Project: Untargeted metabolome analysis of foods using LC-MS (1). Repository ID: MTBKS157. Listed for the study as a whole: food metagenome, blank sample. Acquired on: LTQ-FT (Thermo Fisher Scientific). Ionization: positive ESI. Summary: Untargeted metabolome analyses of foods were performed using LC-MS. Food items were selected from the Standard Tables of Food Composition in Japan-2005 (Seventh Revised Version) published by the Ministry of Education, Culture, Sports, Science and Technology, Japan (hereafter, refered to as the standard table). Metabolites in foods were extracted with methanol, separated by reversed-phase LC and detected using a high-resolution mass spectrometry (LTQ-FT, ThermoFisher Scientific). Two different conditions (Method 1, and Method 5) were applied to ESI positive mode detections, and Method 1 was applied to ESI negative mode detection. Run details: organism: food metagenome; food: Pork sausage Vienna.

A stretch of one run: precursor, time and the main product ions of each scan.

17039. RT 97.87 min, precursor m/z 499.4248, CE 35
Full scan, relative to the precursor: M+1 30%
250.1925   100
450.2743   23
453.1294   10
466.4520   7
286.1371   6
316.1887   5
409.3636   4
468.3561   4
464.0124   3

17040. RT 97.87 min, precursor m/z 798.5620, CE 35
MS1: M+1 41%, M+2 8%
780.5721   100
383.3428   15
680.3546   13
602.0381   4
734.8459   4

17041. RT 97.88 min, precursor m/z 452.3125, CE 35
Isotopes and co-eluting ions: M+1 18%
434.2783   100
298.3676   27

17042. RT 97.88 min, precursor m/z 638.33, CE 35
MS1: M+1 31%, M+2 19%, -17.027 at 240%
620.5656   100
619.4551   58
468.1079   57
497.6019   38
386.8502   36
595.4365   35
552.9113   34
340.0900   31
582.4421   28
584.8786   27
317.0458   24
306.6710   23
565.3953   22
611.2866   17

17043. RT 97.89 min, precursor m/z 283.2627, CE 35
265.1810   100
247.2731   33
225.1232   12
155.0161   6
135.1201   4
171.0306   3

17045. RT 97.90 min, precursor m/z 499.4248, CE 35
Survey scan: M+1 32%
250.2603   100
481.1805   10
439.3294   7
482.2639   4
336.9570   3

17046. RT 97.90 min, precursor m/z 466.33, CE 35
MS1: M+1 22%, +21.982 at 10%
448.4335   100
447.7642   70
423.1689   33
446.6754   5
435.2408   3
404.9553   3

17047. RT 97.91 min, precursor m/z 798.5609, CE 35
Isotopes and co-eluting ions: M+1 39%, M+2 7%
780.5681   100
779.6045   17
581.4188   12
634.3328   9
760.1068   9
631.1927   7
626.8875   6
754.8871   6
539.0060   6
712.2462   6
598.4810   5
668.2342   5
733.1809   5
730.7821   4

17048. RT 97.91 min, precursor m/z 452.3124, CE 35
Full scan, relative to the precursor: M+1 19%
434.2913   100

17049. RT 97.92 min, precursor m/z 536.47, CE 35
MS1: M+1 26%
463.3430   100
313.3125   78
491.2709   68
518.0598   62
312.2733   41
490.4150   40
462.6648   28
435.3988   28
451.3351   23
453.4923   23
287.2919   22
487.1443   21
308.8741   20
519.2250   19

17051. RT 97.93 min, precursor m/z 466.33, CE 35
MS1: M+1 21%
448.2876   100
423.2560   29
447.4071   18

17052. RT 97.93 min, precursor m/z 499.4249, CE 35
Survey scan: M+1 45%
251.2755   100
482.3235   47
451.1902   23
456.3979   17
465.4812   16
469.2857   14
335.0640   13
218.8430   10
483.4373   10
224.8561   9
472.7019   9
443.7205   9
415.1044   8
378.9693   7

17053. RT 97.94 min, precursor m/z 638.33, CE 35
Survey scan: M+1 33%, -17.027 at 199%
620.2696   100
553.4205   21
378.1953   16
365.1558   13
379.4437   13
249.2958   12
309.0856   12
566.5478   12
349.3022   10
250.1290   10
611.4920   8
539.3307   7
577.4985   6
404.1599   6

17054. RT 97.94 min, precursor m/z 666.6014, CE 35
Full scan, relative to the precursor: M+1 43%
603.1357   100
453.8255   68
648.4160   41
609.4905   38
486.5589   35
585.6343   31
633.6406   29
635.2137   26
240.2014   25
392.4671   23
321.1989   22
554.6242   21
523.6042   20
528.6925   18

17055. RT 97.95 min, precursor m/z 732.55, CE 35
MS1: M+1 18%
715.3384   100
714.4368   19
547.4252   17
611.3250   7
503.4062   6
703.0191   6
479.5865   5
395.1506   4
583.1924   4

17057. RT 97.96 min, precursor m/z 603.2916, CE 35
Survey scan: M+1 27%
361.3583   100
585.2296   60
511.4149   32
243.0704   19
353.1926   18
335.3237   13
449.4469   12
254.8593   11
518.4606   11
441.3873   11
542.3419   11
547.3936   7
317.2916   7
189.0087   5

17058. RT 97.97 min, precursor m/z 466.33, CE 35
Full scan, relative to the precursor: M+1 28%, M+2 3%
448.3579   100
423.2229   24
447.4281   16
412.9539   5
311.7839   4

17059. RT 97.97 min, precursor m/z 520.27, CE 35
489.2324   100
502.3816   17
369.0798   10
383.1518   5
293.1448   5
511.1015   5
184.1138   4
264.8507   4

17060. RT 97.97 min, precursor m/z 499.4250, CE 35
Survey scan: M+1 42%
251.2404   100
250.1972   97
482.0818   12
482.7831   10
451.2274   9
466.4793   9
364.1807   6
491.8565   6
372.2943   5
395.3537   5
469.3293   4
379.2993   4
441.3618   4
465.2246   4

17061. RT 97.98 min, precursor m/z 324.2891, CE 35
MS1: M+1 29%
268.1922   100
306.3333   48
307.3370   20
245.2795   17
263.0199   7
212.2509   4

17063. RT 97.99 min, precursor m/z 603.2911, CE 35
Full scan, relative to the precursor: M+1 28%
269.0923   100
585.4033   98
359.1035   80
474.4368   56
386.2328   49
572.3847   46
415.2696   38
199.1279   22

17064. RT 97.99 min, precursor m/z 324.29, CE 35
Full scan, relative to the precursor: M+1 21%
268.2218   100
307.3607   38
306.3251   29
245.2447   18
263.3099   12
149.1107   5
212.1035   3

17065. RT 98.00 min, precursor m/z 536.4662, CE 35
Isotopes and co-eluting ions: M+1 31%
463.3754   100
518.4872   63
286.0736   50
491.3602   48
451.3810   46
519.5624   38
424.2366   29
325.3414   27
388.2896   27
448.8511   26
255.1554   25
494.1315   25
520.9412   24
375.4097   23

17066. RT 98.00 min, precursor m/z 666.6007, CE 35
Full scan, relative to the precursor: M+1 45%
648.7004   100
572.5784   44
603.1248   41
611.3813   39
517.5178   37
565.5547   31
296.2781   28
486.5201   27
485.7870   25
630.3691   24
553.2763   22
649.5473   21
617.6550   20
354.0683   19

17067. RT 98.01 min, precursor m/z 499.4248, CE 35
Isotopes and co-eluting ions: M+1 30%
250.2932   100
251.3064   80
330.0944   18
482.5104   15
483.3222   13
433.0769   10
309.2714   8
423.4096   8
440.4715   7
443.4681   7
464.9219   7
469.2823   6
457.6530   5
441.8089   5

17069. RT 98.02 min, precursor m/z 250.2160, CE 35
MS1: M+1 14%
179.0715   100
94.9351   29
161.1925   23
196.1743   22
97.9665   21
107.0104   19
118.9540   15
232.2065   14
133.0823   11
78.9263   10
96.9617   10
104.9600   10
152.0834   9
123.9572   9

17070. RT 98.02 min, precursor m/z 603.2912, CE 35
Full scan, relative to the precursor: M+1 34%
585.3805   100
269.2090   83
361.4000   81
287.3289   51
584.1995   22
317.2106   21
441.1102   12
299.2059   10
203.1425   10
490.1920   9
379.3550   9
544.6494   9
415.3459   9
528.8370   7

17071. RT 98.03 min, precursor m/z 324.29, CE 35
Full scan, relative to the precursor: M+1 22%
268.1461   100
306.3657   52
307.3349   47
263.2897   16
245.2299   11
212.1493   5
214.1550   4
132.9674   4
240.2682   3
137.0734   3

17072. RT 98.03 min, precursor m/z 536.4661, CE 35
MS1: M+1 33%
463.4624   100
518.3156   59
491.3337   43
469.5010   40
486.9423   39
227.1158   28
165.0824   27
412.2153   27
327.3311   23
239.0219   21
437.6855   17
219.0048   17
337.1013   16
315.2997   16

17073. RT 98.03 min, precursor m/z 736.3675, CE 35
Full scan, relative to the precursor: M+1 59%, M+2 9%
623.1661   100
693.4365   42
538.2372   38
717.7541   24
481.8381   20
645.9569   16
718.7064   16
386.1949   16
541.4241   15
687.5656   13
677.6555   12
563.5782   12
558.3603   12
700.3581   11

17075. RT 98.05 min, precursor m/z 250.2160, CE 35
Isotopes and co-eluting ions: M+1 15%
179.0670   100
94.9510   29
161.0460   28
97.9850   24
232.2812   16
109.0164   13
118.9527   12
106.9161   10
222.2566   10
97.0476   8
105.0041   8
78.9261   8
92.9163   7
123.9904   7

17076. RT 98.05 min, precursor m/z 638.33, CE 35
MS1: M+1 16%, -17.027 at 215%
620.7332   100
498.2183   51
381.4055   46
345.2664   42
552.9808   41
500.3583   40
581.6035   38
619.3606   38
326.2432   36
568.2948   31
525.3904   30
314.6580   27
561.5485   27
619.9622   23

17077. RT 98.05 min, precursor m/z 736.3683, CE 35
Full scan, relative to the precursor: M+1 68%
538.3516   100
623.4093   33
718.3718   31
614.3643   17
583.6168   17
411.0803   16
703.2583   15
418.2250   15
672.6495   14
677.5697   11
267.1795   10
388.2767   9
693.4512   8
606.4783   7

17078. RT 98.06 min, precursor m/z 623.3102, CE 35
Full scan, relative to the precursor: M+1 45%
539.2960   100
540.3325   43
538.2542   16
511.3362   14
476.3090   10
454.2477   9
512.3306   8
373.2557   7
251.1683   7
313.2323   6
252.1859   6
312.2479   5
453.2821   5
455.2512   4

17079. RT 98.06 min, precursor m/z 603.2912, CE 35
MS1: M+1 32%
361.3458   100
537.5488   56
586.3315   54
441.4352   41
344.3159   31
288.1457   30
385.3417   22
243.0611   21
260.1991   21
362.3013   19
459.2150   18
569.5286   13
317.2347   10
383.1594   10

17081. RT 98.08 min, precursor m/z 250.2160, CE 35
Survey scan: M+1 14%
178.9829   100
94.9779   36
161.0902   35
97.8773   29
196.1810   23
152.0069   19
123.9625   18
119.0058   17
232.2726   16
105.0692   11
122.9035   10
96.8694   10
92.9813   10
133.0585   9

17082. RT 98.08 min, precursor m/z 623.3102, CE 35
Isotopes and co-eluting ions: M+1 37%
538.2874   100
510.4088   14
475.3406   13
251.1758   10
453.1440   10
312.2296   8
425.1688   4

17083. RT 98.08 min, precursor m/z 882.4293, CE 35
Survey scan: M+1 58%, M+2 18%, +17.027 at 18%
797.3779   100
623.4496   22
571.3406   17
712.3078   7
597.1507   6
764.7368   5
863.9245   4
675.4763   4
684.3182   3

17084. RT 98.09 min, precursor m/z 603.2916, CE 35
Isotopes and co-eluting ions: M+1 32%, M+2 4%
361.4062   100
585.5040   97
362.4125   86
269.2895   79
287.2177   68
441.2457   47
317.1304   39
586.3422   31
335.1027   28
288.3240   19
587.3865   17
189.1049   15
521.1697   13
518.3798   12

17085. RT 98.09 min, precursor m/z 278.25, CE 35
177.1546   100
123.0748   52
95.0399   29
179.2028   28
109.0686   25
120.9724   20
97.0272   19
205.0439   17
261.3234   16
80.9086   15
135.1352   13
243.0385   13
136.9806   9
163.0830   6

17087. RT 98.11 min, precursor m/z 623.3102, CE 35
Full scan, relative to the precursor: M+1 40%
538.3435   100
251.2756   24
475.0269   19
510.2082   12
453.2787   10
425.2056   8
364.2637   6
390.1872   5
605.6198   4
371.1843   4
520.1914   4
336.2703   3

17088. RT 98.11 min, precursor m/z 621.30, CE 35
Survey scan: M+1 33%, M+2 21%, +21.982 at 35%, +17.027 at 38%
603.3578   100
361.2905   90
417.4659   54
496.1766   26
494.2343   24
441.1265   23
385.2574   18
604.4703   17
311.3024   15
585.3010   9
566.5443   9
551.6517   8
490.4055   7

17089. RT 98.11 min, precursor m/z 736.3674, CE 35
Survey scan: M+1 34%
623.2000   100
700.3579   28
538.2205   23
717.7277   18
595.1662   16
632.8797   8
674.5519   8
623.9125   7
389.2543   6
577.5592   5
379.3510   3
706.0605   3

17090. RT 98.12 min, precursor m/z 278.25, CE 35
177.1431   100
122.9820   57
109.0687   31
97.0269   28
94.9675   23
261.2211   23
121.0247   20
205.1517   20
80.9511   10
136.9990   10
243.0569   9
134.9709   8
179.1153   7
163.1307   7

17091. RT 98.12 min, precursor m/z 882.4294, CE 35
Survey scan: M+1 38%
797.4324   100
597.3414   23
623.4508   20
784.3635   15
505.0690   13
571.1871   9
486.1000   9
836.6526   7
798.5215   6
549.3078   6
564.1161   6
371.1891   6
670.7090   6
585.7162   4

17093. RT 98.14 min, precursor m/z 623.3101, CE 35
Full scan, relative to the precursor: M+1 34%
538.2737   100
510.3636   14
475.3247   12
251.2676   12
453.2785   9
312.2618   7
425.2053   3

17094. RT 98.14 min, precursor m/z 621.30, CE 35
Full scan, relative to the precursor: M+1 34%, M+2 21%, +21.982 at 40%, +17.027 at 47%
603.3950   100
602.4111   21
361.3569   19
536.2148   17
585.3035   13
345.3647   11
335.1058   9
260.9789   7
612.4876   7
269.2326   7
561.6491   6
385.0444   6
559.8209   6
495.1955   5

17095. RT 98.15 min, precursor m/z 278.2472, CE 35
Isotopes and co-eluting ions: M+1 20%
177.1213   100
122.9824   67
108.9159   58
121.0705   50
135.1450   38
94.9764   33
178.8675   30
97.0204   30
261.3273   29
182.1086   13
110.9712   12
172.9972   11
137.0525   10
140.0454   9

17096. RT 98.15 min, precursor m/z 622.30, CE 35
538.2844   100
520.2541   38
585.8977   22
220.9118   20
473.4341   19
510.3559   19
537.1144   17
604.4456   15
454.1262   13
576.0286   12
509.3422   12
369.1122   11
533.9410   11
603.2848   8

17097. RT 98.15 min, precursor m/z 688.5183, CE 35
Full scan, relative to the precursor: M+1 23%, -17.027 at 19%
671.4073   100
567.0861   16
670.5489   10
309.0698   7
301.0442   7
639.3665   6
503.1656   4
533.4213   3
397.2812   3

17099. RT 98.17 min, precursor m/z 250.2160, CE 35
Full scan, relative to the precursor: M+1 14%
178.9783   100
180.0828   90
94.9478   61
97.9933   46
196.2312   38
161.0610   37
118.9858   21
233.2692   20
96.0103   19
80.9341   18
107.0242   16
162.0208   16
123.9644   15
122.9701   14

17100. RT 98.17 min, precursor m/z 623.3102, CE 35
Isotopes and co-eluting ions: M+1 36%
538.3203   100
539.2772   44
510.2925   17
251.1621   15
475.2950   12
453.1906   10
312.2605   7
390.2645   5
476.2655   4
511.3009   4
425.2258   3
454.2350   3

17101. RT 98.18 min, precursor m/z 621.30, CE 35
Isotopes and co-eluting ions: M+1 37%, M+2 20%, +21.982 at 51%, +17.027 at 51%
603.2896   100
571.4879   27
172.2184   14
521.2303   14
566.9756   13
464.4828   12
489.3288   11
496.4897   10
438.7374   8
547.2631   8
604.6736   8
536.3521   7
459.4067   7
508.3669   6

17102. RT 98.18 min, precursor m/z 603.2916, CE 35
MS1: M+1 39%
362.3915   100
287.3133   87
586.3724   85
361.2629   67
288.3594   50
585.3399   39
201.1755   34
441.1739   34
572.4692   20
270.2381   19
547.2968   18
317.1833   17
587.3768   17
421.4565   16

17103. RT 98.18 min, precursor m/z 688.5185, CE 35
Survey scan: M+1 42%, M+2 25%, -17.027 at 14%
671.3389   100
301.0272   10
567.2420   5
503.4972   4
602.6011   4
548.4979   3
627.4011   3
264.9931   3

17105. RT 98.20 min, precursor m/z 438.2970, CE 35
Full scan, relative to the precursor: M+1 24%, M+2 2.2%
420.3275   100
284.3228   28
266.3301   5

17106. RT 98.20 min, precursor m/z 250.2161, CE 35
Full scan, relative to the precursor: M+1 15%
179.0157   100
180.1021   82
94.9546   44
97.9995   44
196.1733   32
197.1721   23
161.1329   23
162.0629   20
78.9073   18
119.1164   16
123.9517   15
106.9589   14
182.0942   14
104.9890   13

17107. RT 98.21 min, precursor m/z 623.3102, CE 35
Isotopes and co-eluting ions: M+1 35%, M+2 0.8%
538.2986   100
539.3276   90
510.4243   21
475.3250   15
453.2252   13
454.3586   10
312.2816   9
390.2419   8
511.4503   8
476.1644   6
364.3862   5
540.3083   5
606.6400   4
392.3588   3

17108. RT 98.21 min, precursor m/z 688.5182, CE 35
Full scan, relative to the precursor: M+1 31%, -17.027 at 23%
671.3228   100
670.6597   12
567.2709   10
503.3504   9
301.0695   9
257.2087   5
643.3854   4
582.9273   4
309.3080   3

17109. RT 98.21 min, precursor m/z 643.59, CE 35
463.3664   100
625.3268   22
283.0583   12
464.4979   8
354.1830   4
627.1703   3

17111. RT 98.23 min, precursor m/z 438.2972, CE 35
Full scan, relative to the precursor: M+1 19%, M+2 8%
420.2896   100
284.3354   28
266.3029   3

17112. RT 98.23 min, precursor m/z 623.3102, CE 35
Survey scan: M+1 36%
538.2734   100
539.2833   55
475.3238   16
510.3698   14
251.1274   13
453.2286   10
312.1636   10
390.2644   9
476.2888   7
511.2814   6
425.2540   4
454.3187   4
416.2673   3

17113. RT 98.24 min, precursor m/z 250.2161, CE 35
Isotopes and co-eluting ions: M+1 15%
179.0432   100
180.1695   77
94.9279   39
97.8721   38
161.0872   34
196.2138   28
118.9979   22
123.9707   17
96.9264   16
233.1859   16
152.0566   15
107.0891   15
104.9887   15
197.1729   14

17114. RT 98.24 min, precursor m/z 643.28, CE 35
463.3515   100
625.3380   21
283.1837   14
624.3575   6
619.8782   5
615.5790   5
557.1990   5
401.3433   4
626.1127   4
562.3681   3

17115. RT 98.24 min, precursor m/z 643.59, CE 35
463.3035   100
625.4341   29
464.4415   11
283.1091   9
401.4489   7
558.5396   4
626.3304   4
481.5176   4

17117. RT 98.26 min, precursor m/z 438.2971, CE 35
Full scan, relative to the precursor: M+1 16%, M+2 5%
420.2888   100
266.3192   4

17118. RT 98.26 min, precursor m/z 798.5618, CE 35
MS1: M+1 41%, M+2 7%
780.5167   100
713.3649   22
641.3773   10
771.3142   9
372.2520   8
714.5225   7
444.9918   6
666.8273   5
268.8743   5
753.6572   4
489.6742   4
773.3189   4
523.3809   4
738.5756   3

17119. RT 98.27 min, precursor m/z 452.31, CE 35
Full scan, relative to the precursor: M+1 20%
434.3579   100
339.1096   12
311.2381   5
280.3501   4
409.2256   3

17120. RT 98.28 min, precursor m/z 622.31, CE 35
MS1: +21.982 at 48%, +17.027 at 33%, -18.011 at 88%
603.2477   100
604.6566   57
538.2189   50
536.1735   44
537.1579   42
317.1863   39
509.4309   38
535.1252   23
269.2886   21
397.3575   18
461.3542   15
251.2070   15
362.4061   15
280.2299   13

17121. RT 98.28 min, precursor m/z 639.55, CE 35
621.5684   100
389.2970   71
554.2631   58
611.6219   39
566.2398   25
371.2765   25
407.1879   15
455.5225   14
589.1183   13
430.1622   12
540.3595   12
418.9874   11
568.3206   11
488.3305   10

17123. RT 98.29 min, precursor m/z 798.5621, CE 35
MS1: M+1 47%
780.3958   100
713.4449   28
514.2775   14
598.4219   13
727.4297   12
615.6207   11
513.2981   11
671.7057   9
611.2841   8
545.1838   7
624.3923   7
667.3517   6
589.3052   6
564.3919   6

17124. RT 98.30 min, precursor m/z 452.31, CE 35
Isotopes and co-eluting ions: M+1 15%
434.3242   100
339.1898   18
409.0562   10
318.1585   7
443.0945   6
311.0980   6
367.2235   5
306.1532   3

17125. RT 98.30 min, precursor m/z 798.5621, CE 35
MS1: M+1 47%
753.4481   100
781.3683   40
521.5087   29
780.4261   24
750.3482   22
638.0873   20
462.5510   20
437.3274   12
627.3875   12
254.0633   10
669.2866   10
594.9557   8
590.7181   8
695.3517   6

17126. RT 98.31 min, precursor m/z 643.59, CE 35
463.3141   100
625.4038   19
464.1844   18
283.1064   11
558.4234   7
626.3251   7
481.3015   4
401.3511   4
264.9120   4

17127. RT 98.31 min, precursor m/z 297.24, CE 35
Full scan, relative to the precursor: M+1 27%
279.2356   100
239.1079   20
197.0345   13
281.1977   8
253.2086   6
225.1817   5
237.2667   5
213.1838   4
124.8441   3

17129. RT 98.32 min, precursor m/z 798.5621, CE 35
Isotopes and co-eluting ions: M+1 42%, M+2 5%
780.6008   100
636.9490   57
713.1945   32
615.9470   29
514.3900   10
526.5266   10
603.4233   8
309.7582   7
678.5624   6
602.4922   5
686.7452   3

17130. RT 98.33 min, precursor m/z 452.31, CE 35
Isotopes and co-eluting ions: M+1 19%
434.4077   100
298.3606   28
339.1467   12
311.1286   6
280.2798   6

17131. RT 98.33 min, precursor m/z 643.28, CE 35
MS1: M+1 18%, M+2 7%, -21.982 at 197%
463.3085   100
625.4482   15
283.1072   11
401.4190   7
624.6934   6
558.1775   5
569.4421   4

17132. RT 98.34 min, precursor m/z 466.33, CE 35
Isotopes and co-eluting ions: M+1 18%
448.1682   100
423.2558   12
311.7752   7

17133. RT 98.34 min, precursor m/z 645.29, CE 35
627.2598   100
334.2535   71
628.2866   43
342.2056   14
459.2809   8
300.7932   8
363.2474   7
465.2008   7
519.2068   7
495.4003   6
483.4713   6
507.8026   6
323.1024   5
582.9711   5

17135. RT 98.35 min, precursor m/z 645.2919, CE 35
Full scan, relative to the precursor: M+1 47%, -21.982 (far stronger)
334.2456   100
627.3052   95
628.4178   22
398.3378   15
523.3479   14
626.5493   13
560.3309   11
464.4987   8
335.1367   7
583.2368   7
302.1487   7
472.0494   6
542.3951   6
584.0176   6

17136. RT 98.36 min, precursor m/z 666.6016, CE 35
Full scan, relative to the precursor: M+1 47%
648.3434   100
617.4310   95
581.0146   57
388.3009   53
253.1754   49
621.4460   47
339.4016   37
629.8721   30
311.0300   29
398.4487   29
485.2856   28
554.4734   25
370.4534   25
347.3032   25

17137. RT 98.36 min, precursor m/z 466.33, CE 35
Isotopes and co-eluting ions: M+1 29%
448.4742   100
423.2779   20
399.0255   12
312.2382   7
329.1023   6
314.2995   5
311.2911   4
247.2661   4
255.1208   3
451.1798   3
384.8464   3

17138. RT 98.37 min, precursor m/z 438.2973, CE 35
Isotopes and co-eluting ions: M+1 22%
420.3877   100
421.3453   66
284.3305   29

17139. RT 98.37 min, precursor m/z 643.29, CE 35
463.3683   100
625.3378   38
282.9833   10
401.7388   5
481.5089   4
558.3579   3

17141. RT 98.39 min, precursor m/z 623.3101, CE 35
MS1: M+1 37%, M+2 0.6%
539.2991   100
540.3091   39
476.3218   25
538.4910   22
391.2402   12
454.2438   9
251.1128   8
390.1190   7
511.3021   7
312.2609   7
475.4785   7
313.2826   6
252.2216   6
541.3970   4

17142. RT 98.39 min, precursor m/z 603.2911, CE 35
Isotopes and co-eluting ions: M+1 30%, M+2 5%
361.2906   100
287.1268   41
585.3547   39
268.9828   27
335.2991   27
431.1873   23
584.3713   15
503.2366   13
261.1853   12
199.1315   8
441.6886   7

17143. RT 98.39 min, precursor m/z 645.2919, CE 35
627.3045   100
334.2306   88
628.3646   24
465.5207   10
523.7036   9
398.2307   7
459.2343   7
521.1307   7
302.1917   6
433.0269   6
335.3884   5
324.9733   5
257.2302   4
522.2802   4

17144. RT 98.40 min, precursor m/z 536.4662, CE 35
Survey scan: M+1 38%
518.1069   100
451.5345   68
269.2036   51
357.2152   50
375.3666   45
432.4146   31
439.0803   28
227.1116   27
295.2374   25
231.2055   24
436.0638   24
465.5529   22
251.1055   19
188.8764   19

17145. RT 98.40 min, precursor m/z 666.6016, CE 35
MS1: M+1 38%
603.1774   100
553.4611   98
488.3726   96
485.1578   83
611.7095   81
617.4761   75
586.9088   65
631.3256   57
530.5136   44
649.1358   42
314.1092   41
212.0386   33
491.5823   32
647.3353   32

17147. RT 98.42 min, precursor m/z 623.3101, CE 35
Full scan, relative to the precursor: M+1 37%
539.3408   100
540.3880   33
538.3707   27
476.3651   18
391.2863   14
251.2355   9
313.2962   9
390.4546   8
312.2339   6
454.1716   6
364.1301   6
228.0651   5
477.3418   4
475.3469   4
